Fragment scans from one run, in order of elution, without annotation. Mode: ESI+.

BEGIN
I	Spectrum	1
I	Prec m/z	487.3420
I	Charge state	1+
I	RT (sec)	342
m/z, Intensity [%]
95.086, 4
102.092, 3
109.102, 3
121.102, 3
147.117, 5
149.133, 4
175.148, 4
185.133, 3
187.149, 4
189.165, 3
205.159, 14
223.170, 5
231.139, 8
245.154, 4
249.150, 3
249.185, 13
307.227, 11
433.309, 10
451.322, 15
469.333, 29
470.338, 3
487.344, 100
END

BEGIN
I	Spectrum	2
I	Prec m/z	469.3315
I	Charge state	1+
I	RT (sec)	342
m/z, Intensity [%]
95.087, 4
107.086, 3
119.086, 3
121.101, 3
133.102, 3
145.102, 3
147.117, 4
149.133, 3
159.119, 2
161.133, 3
175.150, 8
187.149, 10
189.165, 3
203.144, 4
205.160, 19
213.129, 3
223.170, 9
231.139, 8
427.284, 4
433.311, 5
451.321, 25
469.333, 100
END

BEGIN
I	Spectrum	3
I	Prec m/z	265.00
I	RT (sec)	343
m/z, Intensity [%]
95.044, 2
136.061, 3
149.025, 2
196.965, 3
223.978, 43
241.988, 100
256.004, 36
END

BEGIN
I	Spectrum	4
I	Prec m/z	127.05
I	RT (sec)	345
m/z, Intensity [%]
53.040, 1
55.055, 1
56.051, 3
69.034, 4
70.030, 4
71.050, 1
72.045, 18
81.034, 5
81.046, 1
81.071, 1
82.066, 4
83.061, 3
84.045, 100
84.081, 1
85.049, 3
97.029, 1
99.045, 3
109.040, 1
110.061, 1
127.051, 64
END

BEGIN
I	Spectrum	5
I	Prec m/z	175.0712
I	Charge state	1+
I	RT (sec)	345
m/z, Intensity [%]
58.030, 4
60.045, 10
61.041, 3
68.050, 4
69.034, 5
70.066, 3
84.045, 100
85.029, 4
86.061, 4
87.045, 3
96.045, 15
97.029, 3
98.985, 28
100.040, 13
114.056, 38
127.051, 21
128.108, 6
130.051, 11
132.066, 4
133.102, 3
157.061, 29
175.073, 30
END

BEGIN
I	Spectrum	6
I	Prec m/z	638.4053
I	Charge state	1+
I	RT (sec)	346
m/z, Intensity [%]
134.061, 77
135.064, 2
152.071, 100
153.074, 2
205.160, 2
212.851, 2
223.170, 3
279.349, 1
284.117, 1
426.859, 1
469.336, 1
638.407, 40
END

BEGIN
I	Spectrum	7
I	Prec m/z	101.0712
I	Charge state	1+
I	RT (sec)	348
m/z, Intensity [%]
55.055, 2
58.066, 3
59.061, 100
60.045, 6
60.065, 2
74.097, 4
83.086, 3
84.082, 3
101.072, 5
END

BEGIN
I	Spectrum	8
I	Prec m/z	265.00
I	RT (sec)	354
m/z, Intensity [%]
116.071, 3
120.081, 3
134.061, 4
223.977, 45
241.988, 100
247.129, 3
256.004, 33
END

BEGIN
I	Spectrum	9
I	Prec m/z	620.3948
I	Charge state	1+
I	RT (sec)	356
m/z, Intensity [%]
134.061, 90
135.064, 3
147.117, 3
152.071, 100
153.075, 3
203.144, 1
205.159, 5
231.139, 1
405.318, 1
433.311, 1
451.321, 2
620.396, 29
END

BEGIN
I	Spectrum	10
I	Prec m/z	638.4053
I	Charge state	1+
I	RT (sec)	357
m/z, Intensity [%]
134.061, 76
135.064, 2
151.063, 2
152.071, 100
153.075, 3
175.149, 1
187.149, 1
203.144, 1
205.159, 3
223.169, 2
231.139, 1
423.328, 1
451.324, 2
469.332, 2
638.407, 32
END

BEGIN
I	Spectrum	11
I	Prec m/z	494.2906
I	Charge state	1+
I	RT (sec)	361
m/z, Intensity [%]
95.087, 2
134.061, 83
135.064, 3
152.071, 100
153.074, 4
161.096, 1
180.066, 2
297.223, 1
307.207, 1
325.218, 3
494.292, 51
END

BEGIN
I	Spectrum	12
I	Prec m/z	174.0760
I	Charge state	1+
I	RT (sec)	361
m/z, Intensity [%]
57.035, 10
60.045, 2
61.030, 7
69.034, 4
71.086, 2
73.029, 2
84.045, 100
85.029, 23
86.061, 5
91.040, 10
96.045, 8
97.029, 5
98.985, 8
114.056, 12
115.040, 14
126.056, 6
128.108, 3
130.050, 2
132.066, 5
133.102, 2
156.066, 7
174.077, 65
END

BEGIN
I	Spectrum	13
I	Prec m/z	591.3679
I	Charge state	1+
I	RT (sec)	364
m/z, Intensity [%]
95.087, 21
105.034, 40
107.086, 14
109.102, 13
119.086, 15
145.102, 16
175.149, 15
187.149, 34
199.149, 21
203.144, 19
205.159, 45
223.170, 44
227.144, 49
231.139, 23
249.186, 13
315.232, 13
423.329, 22
433.310, 13
441.338, 15
451.321, 36
469.332, 54
591.371, 100
END

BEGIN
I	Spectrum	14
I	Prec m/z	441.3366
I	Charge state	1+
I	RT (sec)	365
m/z, Intensity [%]
95.086, 7
107.086, 6
119.086, 7
133.102, 5
145.102, 6
147.117, 6
149.133, 6
159.118, 6
173.133, 9
175.149, 15
185.133, 9
187.149, 13
199.149, 18
201.164, 7
203.144, 27
205.159, 19
223.170, 18
253.197, 6
405.317, 9
423.327, 54
424.330, 10
441.338, 100
END

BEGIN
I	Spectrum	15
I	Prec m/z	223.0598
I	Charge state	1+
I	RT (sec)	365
m/z, Intensity [%]
69.035, 31
81.034, 3
93.071, 2
97.029, 100
98.032, 1
99.045, 1
109.029, 3
111.045, 3
121.065, 2
125.024, 6
127.039, 15
134.060, 10
137.061, 2
149.025, 1
149.061, 3
163.148, 1
177.055, 3
182.049, 2
193.049, 2
205.051, 8
205.159, 3
223.061, 11
END

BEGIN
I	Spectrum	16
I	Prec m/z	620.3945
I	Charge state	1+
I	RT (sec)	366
m/z, Intensity [%]
134.061, 87
135.064, 3
147.117, 2
151.063, 2
152.071, 100
153.075, 4
177.164, 1
187.149, 1
205.159, 5
231.139, 2
433.312, 2
451.321, 2
620.396, 33
END

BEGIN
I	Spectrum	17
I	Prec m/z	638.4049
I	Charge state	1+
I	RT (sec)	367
m/z, Intensity [%]
134.061, 78
135.064, 2
151.063, 1
152.071, 100
153.075, 3
175.148, 2
187.149, 2
203.144, 1
205.160, 3
223.170, 2
231.138, 1
423.327, 1
451.324, 2
469.331, 2
638.407, 33
END

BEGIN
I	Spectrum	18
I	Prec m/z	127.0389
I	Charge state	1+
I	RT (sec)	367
m/z, Intensity [%]
53.040, 24
55.019, 9
55.055, 2
57.034, 8
69.034, 72
71.050, 26
72.045, 2
81.034, 100
81.071, 3
82.038, 3
83.014, 12
83.061, 8
84.046, 5
85.029, 15
97.029, 60
98.033, 2
99.045, 32
109.029, 58
109.077, 2
109.102, 2
110.061, 3
127.039, 55
END

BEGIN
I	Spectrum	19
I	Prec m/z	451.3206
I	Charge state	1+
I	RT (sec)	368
m/z, Intensity [%]
95.086, 5
111.081, 4
133.102, 5
145.102, 5
147.117, 12
149.133, 4
159.117, 4
173.133, 4
175.148, 5
177.165, 4
185.132, 5
187.149, 7
203.144, 4
205.159, 26
213.128, 10
215.144, 5
227.144, 6
231.139, 11
405.318, 5
415.300, 3
433.312, 19
451.322, 100
END

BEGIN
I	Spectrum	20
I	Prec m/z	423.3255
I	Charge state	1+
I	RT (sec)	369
m/z, Intensity [%]
81.071, 2
95.086, 5
107.086, 3
119.086, 4
133.102, 3
145.102, 2
147.117, 6
149.133, 3
157.102, 3
159.118, 2
173.133, 4
175.149, 5
177.165, 3
185.133, 6
187.149, 6
199.149, 9
201.165, 3
203.144, 6
205.159, 10
405.316, 16
406.320, 3
423.327, 100
END

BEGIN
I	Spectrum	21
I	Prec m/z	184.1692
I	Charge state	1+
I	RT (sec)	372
m/z, Intensity [%]
62.061, 11
72.045, 4
81.071, 6
84.082, 9
95.086, 1
102.092, 43
103.095, 1
119.961, 1
123.045, 1
123.081, 1
123.118, 18
125.071, 1
125.108, 1
128.107, 15
143.086, 1
157.102, 4
165.067, 1
165.091, 1
166.049, 1
166.159, 1
170.109, 2
184.170, 100
END

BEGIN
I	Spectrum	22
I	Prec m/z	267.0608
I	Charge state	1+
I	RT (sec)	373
m/z, Intensity [%]
95.087, 2
98.985, 1
105.034, 4
120.082, 1
134.060, 9
136.040, 5
136.062, 2
152.071, 1
164.017, 2
164.034, 2
166.050, 6
210.040, 53
211.043, 2
212.038, 34
221.056, 100
222.059, 8
249.051, 2
END

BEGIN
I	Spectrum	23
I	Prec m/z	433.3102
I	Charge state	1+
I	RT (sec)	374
m/z, Intensity [%]
81.071, 5
95.086, 8
107.086, 5
109.102, 5
133.102, 5
135.118, 4
145.101, 7
147.118, 5
159.118, 5
161.133, 4
185.133, 4
187.149, 6
199.149, 4
201.165, 4
205.160, 5
209.133, 4
213.128, 8
227.144, 7
375.269, 4
405.317, 5
415.300, 12
433.312, 100
END

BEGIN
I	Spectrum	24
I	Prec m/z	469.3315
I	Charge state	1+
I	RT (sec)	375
m/z, Intensity [%]
95.086, 3
107.086, 3
145.102, 5
147.117, 4
173.134, 3
175.149, 7
185.133, 5
187.149, 10
201.164, 3
203.143, 6
205.159, 21
213.128, 9
223.170, 21
227.144, 6
229.159, 3
231.139, 17
423.327, 5
433.312, 6
441.337, 4
451.322, 20
452.327, 3
469.333, 100
END

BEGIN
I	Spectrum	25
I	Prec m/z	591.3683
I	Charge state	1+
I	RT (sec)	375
m/z, Intensity [%]
93.071, 13
95.086, 15
105.034, 33
107.086, 12
109.102, 11
119.086, 12
145.101, 17
175.149, 15
187.149, 24
199.149, 21
203.143, 23
205.159, 43
223.170, 40
227.144, 43
231.139, 18
315.233, 13
423.328, 21
433.312, 17
441.337, 16
451.322, 33
469.333, 63
591.370, 100
END

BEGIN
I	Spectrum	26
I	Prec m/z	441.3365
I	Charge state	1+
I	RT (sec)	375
m/z, Intensity [%]
95.086, 7
109.102, 5
119.086, 8
133.102, 5
145.102, 5
147.117, 6
157.102, 5
159.117, 4
173.133, 8
175.149, 11
185.133, 11
187.149, 13
199.149, 21
201.164, 7
203.144, 28
205.159, 19
223.170, 15
253.196, 6
405.316, 8
423.327, 57
424.331, 11
441.338, 100
END

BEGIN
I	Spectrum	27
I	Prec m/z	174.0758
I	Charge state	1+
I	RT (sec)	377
m/z, Intensity [%]
57.034, 5
61.029, 2
69.035, 10
70.066, 3
84.045, 40
85.029, 9
86.061, 100
91.040, 2
98.985, 8
109.077, 3
114.056, 95
115.040, 23
130.066, 4
131.086, 2
132.045, 6
132.066, 28
137.072, 6
146.061, 11
147.045, 6
156.066, 15
158.061, 10
174.077, 30
END

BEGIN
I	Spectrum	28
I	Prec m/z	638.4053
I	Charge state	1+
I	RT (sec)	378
m/z, Intensity [%]
134.061, 73
135.064, 3
151.063, 1
152.071, 100
153.074, 4
175.149, 2
187.149, 1
205.159, 3
223.170, 2
423.329, 1
441.339, 1
451.322, 1
469.332, 3
638.407, 29
END

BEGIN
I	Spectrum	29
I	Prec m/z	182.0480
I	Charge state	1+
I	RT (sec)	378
m/z, Intensity [%]
56.051, 100
57.054, 1
82.053, 1
136.043, 54
136.076, 3
137.097, 1
164.071, 5
165.022, 3
165.066, 1
182.049, 37
END

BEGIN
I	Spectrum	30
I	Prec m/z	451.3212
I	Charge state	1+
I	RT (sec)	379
m/z, Intensity [%]
95.087, 5
107.086, 4
121.102, 4
133.102, 4
145.102, 5
147.117, 12
149.133, 5
161.133, 4
175.148, 5
177.164, 5
185.133, 5
187.148, 6
203.144, 5
205.159, 28
213.128, 12
227.143, 6
231.138, 11
405.317, 4
415.301, 5
423.328, 4
433.312, 20
451.322, 100
END

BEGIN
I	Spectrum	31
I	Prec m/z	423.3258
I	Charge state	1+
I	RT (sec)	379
m/z, Intensity [%]
81.071, 2
93.071, 2
95.086, 4
107.086, 2
109.102, 2
119.086, 3
133.102, 2
147.117, 6
149.133, 3
157.102, 3
173.133, 4
175.148, 4
185.133, 7
187.149, 6
199.148, 6
201.164, 4
203.144, 5
205.159, 8
253.196, 2
405.316, 15
406.319, 2
423.327, 100
END

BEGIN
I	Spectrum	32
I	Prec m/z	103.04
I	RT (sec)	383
m/z, Intensity [%]
58.066, 34
72.082, 15
74.097, 100
75.101, 7
103.040, 4
END

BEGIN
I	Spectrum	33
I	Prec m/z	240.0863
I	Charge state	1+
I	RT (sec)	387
m/z, Intensity [%]
58.030, 9
60.045, 25
69.035, 41
73.029, 11
91.055, 14
97.029, 44
104.035, 100
107.050, 54
119.050, 46
122.061, 11
123.045, 10
134.060, 9
137.060, 34
147.045, 31
150.055, 11
151.063, 22
158.061, 5
194.081, 16
204.066, 9
222.023, 16
222.076, 9
240.088, 38
END

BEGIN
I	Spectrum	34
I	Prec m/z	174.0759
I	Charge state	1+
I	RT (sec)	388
m/z, Intensity [%]
60.045, 1
69.034, 12
70.066, 3
71.050, 2
84.045, 13
85.029, 3
86.061, 100
87.064, 3
96.045, 1
98.985, 2
114.056, 98
115.040, 24
130.066, 2
132.045, 3
132.066, 29
146.061, 5
156.066, 3
157.076, 1
158.060, 4
174.077, 10
END

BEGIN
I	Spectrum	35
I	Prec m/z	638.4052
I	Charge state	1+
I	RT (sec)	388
m/z, Intensity [%]
134.061, 79
135.064, 2
151.063, 1
152.071, 100
153.074, 4
175.149, 1
187.149, 1
205.160, 3
223.170, 2
231.139, 2
423.328, 1
451.322, 1
469.333, 2
638.407, 32
END

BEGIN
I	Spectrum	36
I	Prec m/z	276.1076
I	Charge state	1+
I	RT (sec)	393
m/z, Intensity [%]
69.035, 3
81.034, 1
84.045, 3
96.045, 1
97.029, 4
98.061, 6
115.040, 3
126.056, 23
127.039, 3
134.060, 1
138.055, 100
139.059, 4
144.066, 22
168.066, 36
169.070, 1
186.077, 28
220.134, 1
234.186, 3
276.108, 11
END

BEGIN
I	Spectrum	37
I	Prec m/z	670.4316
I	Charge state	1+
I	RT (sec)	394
m/z, Intensity [%]
55.019, 8
134.061, 100
151.064, 4
152.071, 74
187.149, 5
205.159, 11
223.170, 13
281.082, 7
293.080, 10
307.099, 7
321.076, 5
335.092, 18
353.102, 8
451.322, 7
469.332, 20
477.117, 4
497.143, 4
509.148, 7
638.409, 11
652.424, 32
653.420, 6
670.431, 6
END

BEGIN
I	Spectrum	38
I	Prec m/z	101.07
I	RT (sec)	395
m/z, Intensity [%]
55.055, 3
56.051, 2
58.066, 6
59.061, 100
60.045, 5
60.065, 1
72.082, 2
74.097, 14
83.086, 4
84.082, 2
101.072, 5
END

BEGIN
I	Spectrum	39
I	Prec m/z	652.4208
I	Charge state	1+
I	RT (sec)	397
m/z, Intensity [%]
134.061, 100
135.064, 2
145.102, 2
147.117, 2
152.071, 41
161.133, 3
166.050, 2
175.149, 2
185.133, 4
187.149, 5
205.159, 12
213.128, 4
223.170, 10
231.138, 4
335.091, 2
433.312, 4
451.322, 8
469.333, 17
483.345, 4
501.356, 3
634.410, 2
652.423, 34
END

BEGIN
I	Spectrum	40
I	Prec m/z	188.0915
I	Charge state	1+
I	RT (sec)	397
m/z, Intensity [%]
70.066, 4
83.087, 3
84.045, 40
86.007, 3
88.022, 23
96.081, 3
114.056, 5
124.076, 7
128.071, 1
139.059, 1
142.087, 13
143.027, 7
145.101, 1
161.072, 1
170.082, 100
170.154, 2
171.085, 7
188.093, 13
END

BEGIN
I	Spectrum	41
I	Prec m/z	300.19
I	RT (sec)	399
m/z, Intensity [%]
70.066, 19
86.097, 11
130.939, 2
132.102, 1
134.060, 3
169.098, 5
183.150, 8
187.002, 6
187.108, 100
188.112, 5
211.145, 14
229.156, 2
300.193, 47
END

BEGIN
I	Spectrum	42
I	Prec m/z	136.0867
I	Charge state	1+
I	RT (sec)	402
m/z, Intensity [%]
68.050, 3
69.046, 7
81.071, 3
82.054, 6
95.061, 100
96.064, 2
107.061, 2
109.077, 3
119.061, 4
136.087, 43
END

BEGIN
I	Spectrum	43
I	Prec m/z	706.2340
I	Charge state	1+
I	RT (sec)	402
m/z, Intensity [%]
55.019, 4
139.040, 5
267.066, 6
267.103, 4
279.066, 19
293.081, 15
303.066, 5
307.097, 14
311.095, 11
321.077, 45
325.107, 4
335.093, 58
339.090, 4
353.103, 100
354.105, 7
371.113, 49
497.143, 15
509.146, 12
515.156, 23
527.155, 4
653.181, 5
671.192, 14
END

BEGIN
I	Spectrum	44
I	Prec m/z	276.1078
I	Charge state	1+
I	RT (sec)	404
m/z, Intensity [%]
84.045, 2
96.045, 2
97.029, 1
98.061, 4
109.029, 1
126.056, 21
127.039, 1
138.055, 100
139.059, 5
144.066, 21
168.066, 33
169.070, 1
186.077, 32
187.080, 2
276.108, 12
END

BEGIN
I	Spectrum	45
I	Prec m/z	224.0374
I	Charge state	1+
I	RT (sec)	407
m/z, Intensity [%]
69.071, 22
86.991, 1
105.001, 1
120.045, 42
120.996, 4
149.024, 1
154.048, 2
178.033, 35
192.066, 2
205.099, 2
207.069, 8
224.038, 100
END

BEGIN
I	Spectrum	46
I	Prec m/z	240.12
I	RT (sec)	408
m/z, Intensity [%]
56.050, 2
60.045, 100
73.029, 2
89.061, 2
90.056, 8
121.065, 5
161.060, 3
168.069, 1
204.102, 2
205.086, 1
222.112, 1
240.124, 21
END

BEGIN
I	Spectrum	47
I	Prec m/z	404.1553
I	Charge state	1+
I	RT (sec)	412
m/z, Intensity [%]
91.055, 59
137.060, 13
141.018, 4
193.087, 100
194.090, 5
211.097, 73
369.117, 5
399.704, 4
END

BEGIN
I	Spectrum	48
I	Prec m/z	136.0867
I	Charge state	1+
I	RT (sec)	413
m/z, Intensity [%]
55.049, 1
56.050, 1
66.885, 1
68.050, 3
69.046, 3
74.876, 1
82.053, 3
88.956, 1
91.055, 3
95.061, 100
96.065, 2
109.077, 3
119.061, 2
136.087, 41
END

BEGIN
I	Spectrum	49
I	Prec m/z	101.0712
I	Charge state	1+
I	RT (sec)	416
m/z, Intensity [%]
55.055, 1
58.066, 3
59.061, 100
60.045, 5
60.065, 1
74.097, 3
83.086, 2
84.082, 2
101.072, 5
END

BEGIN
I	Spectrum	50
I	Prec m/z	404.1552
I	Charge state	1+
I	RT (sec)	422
m/z, Intensity [%]
58.899, 2
70.046, 2
75.045, 2
88.074, 2
91.055, 35
92.059, 2
137.060, 14
141.019, 9
193.086, 100
194.090, 8
211.097, 61
212.100, 4
337.048, 2
369.121, 3
END

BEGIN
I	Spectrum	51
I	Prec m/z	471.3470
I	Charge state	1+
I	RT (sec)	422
m/z, Intensity [%]
145.101, 5
177.127, 5
187.149, 8
205.159, 22
223.169, 19
233.154, 19
351.415, 5
423.323, 6
438.297, 6
453.337, 27
471.349, 100
END

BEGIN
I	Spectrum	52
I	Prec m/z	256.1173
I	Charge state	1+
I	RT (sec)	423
m/z, Intensity [%]
60.045, 100
72.045, 1
90.056, 14
137.060, 2
177.055, 2
220.098, 1
238.108, 3
256.118, 28
END

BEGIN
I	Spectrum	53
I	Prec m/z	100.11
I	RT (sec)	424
m/z, Intensity [%]
55.055, 39
58.030, 1
59.061, 95
60.045, 5
72.082, 2
82.066, 2
83.086, 100
84.090, 3
100.113, 27
END

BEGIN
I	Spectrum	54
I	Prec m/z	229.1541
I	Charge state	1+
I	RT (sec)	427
m/z, Intensity [%]
70.066, 12
83.086, 3
116.071, 2
142.087, 2
229.155, 100
END

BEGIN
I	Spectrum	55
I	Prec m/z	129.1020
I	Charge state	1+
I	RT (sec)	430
m/z, Intensity [%]
55.055, 1
57.046, 1
58.066, 1
59.061, 1
68.050, 1
69.071, 1
70.066, 21
72.082, 1
82.066, 1
83.061, 1
84.045, 1
84.082, 8
85.085, 1
86.061, 7
88.077, 8
94.066, 1
111.092, 8
112.076, 7
112.088, 1
112.113, 1
129.103, 100
END

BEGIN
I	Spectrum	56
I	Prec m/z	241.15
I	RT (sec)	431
m/z, Intensity [%]
56.051, 2
60.045, 100
61.049, 5
74.061, 2
90.056, 7
121.065, 5
161.060, 3
204.102, 3
205.086, 1
222.112, 2
END

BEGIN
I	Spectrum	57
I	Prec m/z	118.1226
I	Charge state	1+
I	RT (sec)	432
m/z, Intensity [%]
58.066, 4
59.074, 4
72.082, 12
74.097, 6
90.038, 1
91.055, 1
100.077, 1
100.113, 33
101.116, 2
118.123, 100
END

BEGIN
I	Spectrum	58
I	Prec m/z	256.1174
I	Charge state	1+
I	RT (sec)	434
m/z, Intensity [%]
56.050, 1
60.045, 100
72.045, 2
90.056, 11
137.060, 3
177.055, 3
191.071, 1
220.098, 1
238.108, 2
256.118, 26
END

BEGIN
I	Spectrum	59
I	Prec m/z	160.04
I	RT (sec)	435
m/z, Intensity [%]
58.066, 6
59.070, 2
72.081, 3
101.060, 1
116.048, 100
117.051, 3
118.968, 5
141.066, 1
142.124, 2
154.965, 2
160.037, 27
END

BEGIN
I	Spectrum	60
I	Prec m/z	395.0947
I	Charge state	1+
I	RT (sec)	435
m/z, Intensity [%]
69.073, 2
107.029, 2
139.940, 2
182.783, 2
219.063, 15
235.751, 2
362.430, 2
395.096, 100
END

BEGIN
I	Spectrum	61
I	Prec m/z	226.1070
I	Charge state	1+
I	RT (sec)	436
m/z, Intensity [%]
56.050, 1
60.045, 100
69.071, 4
72.045, 1
90.056, 5
107.050, 1
114.962, 2
147.045, 1
190.086, 1
207.113, 1
208.100, 1
226.108, 13
END

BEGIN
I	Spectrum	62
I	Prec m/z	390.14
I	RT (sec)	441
m/z, Intensity [%]
57.071, 12
68.039, 2
71.087, 24
83.061, 1
89.871, 1
105.034, 6
113.133, 2
149.024, 100
167.034, 29
179.071, 8
197.082, 27
343.938, 2
348.070, 2
END

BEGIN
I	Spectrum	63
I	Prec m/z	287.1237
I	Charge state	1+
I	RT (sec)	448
m/z, Intensity [%]
70.066, 7
86.098, 2
113.036, 1
113.060, 1
116.071, 6
173.093, 10
187.109, 7
227.104, 6
258.059, 1
269.114, 25
271.064, 1
287.125, 100
END

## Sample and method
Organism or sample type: Burkholderia_sp
MS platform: Q Exactive
Preparation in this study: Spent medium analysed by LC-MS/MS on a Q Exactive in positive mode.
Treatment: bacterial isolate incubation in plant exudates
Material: spent medium
Strain: URHA0054
Method: Q Exactive, positive mode, LC-MS/MS
Project: Avena isolates exudates uptake
Accession: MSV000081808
